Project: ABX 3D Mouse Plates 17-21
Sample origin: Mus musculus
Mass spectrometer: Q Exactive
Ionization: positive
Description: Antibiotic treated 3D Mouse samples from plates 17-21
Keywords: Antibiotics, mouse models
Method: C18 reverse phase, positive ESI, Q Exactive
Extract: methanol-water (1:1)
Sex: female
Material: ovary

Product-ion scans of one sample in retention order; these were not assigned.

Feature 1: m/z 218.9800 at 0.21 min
m/e	218.983	201.973	200.973	194.973	191.989	190.988	182.961	173.979	172.977	162.994	153.009	147.112	134.999	130.086	129.102	116.989	84.960	84.081
RA	100	1	17	1	3	24	1	1	3	4	2	1	3	1	1	1	1	3

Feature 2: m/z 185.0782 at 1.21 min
m/e	185.078	180.071	102.970	86.096	84.960
RA	13	7	14	10	100

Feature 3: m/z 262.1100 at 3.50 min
m/e	262.111	234.116	178.016	152.038	141.163	111.080	81.070	55.055	55.018	53.902
RA	100	8	10	10	8	15	9	7	10	5

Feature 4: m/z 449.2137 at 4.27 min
m/e	189.244	181.132
RA	94	100

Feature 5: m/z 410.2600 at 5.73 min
m/e	410.258	375.051	269.135	189.005	130.999	84.081	81.070	53.032
RA	100	3	3	4	3	5	2	2

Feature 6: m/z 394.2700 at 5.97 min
m/e	394.264	235.812	179.103
RA	100	2	2

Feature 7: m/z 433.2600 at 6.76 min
m/e	433.256	317.207	225.074	157.009
RA	100	7	12	7

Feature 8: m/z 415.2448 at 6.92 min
m/e	415.245	292.911	241.976	224.030	209.079	184.073	133.085	91.076	90.058	89.060	85.028	69.972	54.902	50.945
RA	100	6	7	6	8	12	6	6	6	12	15	6	5	5

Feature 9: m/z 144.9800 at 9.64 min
m/e	144.982	121.966	120.965	103.956	62.929
RA	4	100	2	12	24

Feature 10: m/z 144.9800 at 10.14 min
m/e	144.982	121.966	103.955	62.929
RA	6	100	12	23

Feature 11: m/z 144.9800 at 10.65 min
m/e	144.982	122.970	121.966	103.955	62.929
RA	5	1	100	11	19

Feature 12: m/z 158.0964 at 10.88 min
m/e	158.096	105.060	102.091	90.977	51.922
RA	100	5	7	38	4

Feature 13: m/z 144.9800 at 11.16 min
m/e	144.982	121.966	103.955	62.929
RA	5	100	11	20
